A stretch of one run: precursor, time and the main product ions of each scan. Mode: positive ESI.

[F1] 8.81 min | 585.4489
121.104 = 1328 / 125.081 = 830 / 175.078 = 591 / 189.113 = 633 / 295.160 = 602 / 298.225 = 768 / 397.357 = 695 / 398.345 = 664
411.362 = 10000 / 412.371 = 2810

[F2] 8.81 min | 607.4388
99.072 = 6787 / 175.132 = 10000 / 210.024 = 5950 / 219.144 = 7855 / 247.124 = 6190 / 283.168 = 6072 / 397.182 = 8335 / 415.269 = 6548
604.359 = 7262 / 605.439 = 6308

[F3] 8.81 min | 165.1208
124.037 = 3825 / 124.087 = 10000 / 148.083 = 3061

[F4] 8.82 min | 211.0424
124.083 = 1111 / 152.007 = 2639 / 166.084 = 463 / 168.077 = 10000 / 183.992 = 1552

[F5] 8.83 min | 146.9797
104.045 = 8159 / 105.951 = 2261 / 118.085 = 1696 / 123.964 = 10000 / 130.024 = 1647 / 131.028 = 860 / 133.962 = 836 / 146.982 = 6265

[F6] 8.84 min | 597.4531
117.092 = 1516 / 125.100 = 863 / 157.083 = 732 / 175.136 = 1490 / 205.084 = 706 / 397.353 = 758 / 411.360 = 10000 / 412.368 = 5557
413.374 = 1608 / 594.398 = 627

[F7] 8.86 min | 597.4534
109.099 = 852 / 124.085 = 817 / 213.061 = 1078 / 213.165 = 696 / 233.167 = 696 / 289.127 = 731 / 317.016 = 696 / 411.360 = 10000
412.367 = 3547 / 559.478 = 1235

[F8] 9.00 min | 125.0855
85.080 = 1232 / 125.086 = 10000

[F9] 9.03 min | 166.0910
107.062 = 1847 / 124.087 = 10000 / 125.074 = 1766 / 149.019 = 1195 / 151.011 = 1603

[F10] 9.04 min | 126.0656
125.088 = 8750 / 125.356 = 697 / 126.067 = 10000 / 126.094 = 4624

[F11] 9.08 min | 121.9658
121.086 = 5454 / 121.965 = 10000 / 122.097 = 3711

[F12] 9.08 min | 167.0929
124.088 = 10000 / 125.085 = 591 / 126.054 = 1900 / 149.091 = 4222 / 167.097 = 9497

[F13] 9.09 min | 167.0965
80.945 = 1580 / 107.048 = 1838 / 124.088 = 10000 / 125.006 = 1911 / 125.085 = 3051 / 148.087 = 3712 / 149.096 = 2243 / 151.116 = 1947
152.008 = 1433 / 167.098 = 8526

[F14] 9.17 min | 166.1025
124.086 = 10000 / 148.082 = 1667

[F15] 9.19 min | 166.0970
124.088 = 2379 / 125.073 = 428 / 148.092 = 220 / 166.099 = 10000

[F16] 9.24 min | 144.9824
85.042 = 2390 / 100.078 = 1121 / 103.954 = 1030 / 104.047 = 1838 / 121.965 = 10000 / 144.981 = 5605

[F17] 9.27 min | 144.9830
87.022 = 386 / 121.966 = 7422 / 129.031 = 911 / 131.964 = 911 / 144.981 = 10000

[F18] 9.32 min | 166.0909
109.077 = 5000 / 124.088 = 10000 / 125.076 = 3728

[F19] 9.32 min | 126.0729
125.087 = 7646 / 126.025 = 643 / 126.065 = 10000 / 126.087 = 1581

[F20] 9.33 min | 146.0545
103.955 = 1382 / 104.049 = 1193 / 121.967 = 10000 / 123.965 = 3660 / 130.019 = 1897 / 131.962 = 4985 / 133.963 = 1437 / 146.057 = 2277

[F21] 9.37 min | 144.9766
102.066 = 734 / 103.956 = 610 / 104.043 = 1649 / 121.966 = 10000 / 122.971 = 475 / 131.959 = 1062

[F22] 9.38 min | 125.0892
115.965 = 10000

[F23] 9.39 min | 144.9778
85.033 = 488 / 103.955 = 1444 / 104.039 = 767 / 121.967 = 10000 / 131.954 = 538

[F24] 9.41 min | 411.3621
108.054 = 776 / 164.152 = 1056 / 175.040 = 839 / 190.907 = 1056 / 242.113 = 807 / 267.095 = 1041 / 365.195 = 528 / 409.242 = 466
411.365 = 10000

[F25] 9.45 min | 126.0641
125.074 = 9102 / 125.089 = 9160 / 126.028 = 3230 / 126.064 = 10000 / 126.093 = 3074

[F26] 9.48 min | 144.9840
103.955 = 484 / 104.045 = 1058 / 121.967 = 10000 / 122.969 = 431 / 123.965 = 663 / 129.032 = 529 / 131.965 = 959 / 144.981 = 6216

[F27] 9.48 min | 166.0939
124.087 = 2742 / 166.096 = 10000

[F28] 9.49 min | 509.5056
184.891 = 3521 / 254.249 = 10000 / 271.279 = 2641 / 282.290 = 8322 / 299.304 = 3040 / 300.967 = 2721 / 363.281 = 4640 / 451.197 = 2801
466.033 = 4321 / 506.352 = 2641

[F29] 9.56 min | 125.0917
83.059 = 2230 / 125.090 = 10000

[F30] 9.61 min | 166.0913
124.088 = 10000 / 148.090 = 5043

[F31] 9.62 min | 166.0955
124.086 = 1054 / 125.062 = 500 / 166.099 = 10000

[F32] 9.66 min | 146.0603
103.048 = 1305 / 103.956 = 1652 / 104.046 = 4434 / 121.966 = 10000 / 123.964 = 4927 / 133.962 = 2029 / 146.061 = 3101

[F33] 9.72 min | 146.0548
87.013 = 1300 / 103.951 = 2309 / 104.046 = 5199 / 121.966 = 10000 / 123.964 = 8338 / 124.066 = 426 / 131.962 = 1524 / 133.960 = 2399

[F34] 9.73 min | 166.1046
124.089 = 10000

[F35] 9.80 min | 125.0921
83.064 = 1434 / 125.089 = 10000

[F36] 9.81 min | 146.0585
103.950 = 2330 / 104.049 = 2290 / 105.953 = 2129 / 121.968 = 10000 / 122.971 = 2129 / 123.962 = 6787 / 131.962 = 844

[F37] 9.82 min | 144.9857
85.039 = 862 / 104.048 = 1675 / 121.967 = 7661 / 122.966 = 517 / 131.962 = 801 / 144.983 = 10000

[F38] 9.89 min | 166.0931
124.086 = 3550 / 125.084 = 1389 / 166.097 = 10000

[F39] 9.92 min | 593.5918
309.326 = 3000 / 310.313 = 10000 / 310.995 = 571 / 311.307 = 3198 / 312.322 = 1615 / 327.337 = 3132 / 328.344 = 2137 / 342.775 = 604
355.359 = 685 / 593.595 = 5137

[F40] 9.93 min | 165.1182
124.086 = 10000

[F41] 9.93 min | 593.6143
125.072 = 482 / 169.029 = 527 / 280.937 = 473 / 309.327 = 1746 / 310.310 = 10000 / 311.316 = 1055 / 312.312 = 691 / 327.343 = 1073
387.243 = 345 / 548.884 = 500

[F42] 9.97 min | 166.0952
122.071 = 573 / 124.086 = 1146 / 148.081 = 382 / 166.097 = 10000

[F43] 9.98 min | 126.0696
109.529 = 511 / 116.969 = 1193 / 126.066 = 10000

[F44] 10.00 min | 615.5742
121.101 = 1031 / 183.138 = 904 / 221.123 = 543 / 233.019 = 832 / 320.170 = 669 / 455.983 = 723 / 599.500 = 615 / 612.330 = 506
612.963 = 434 / 615.578 = 10000

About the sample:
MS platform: maXis
Sample: run type: blank
Study: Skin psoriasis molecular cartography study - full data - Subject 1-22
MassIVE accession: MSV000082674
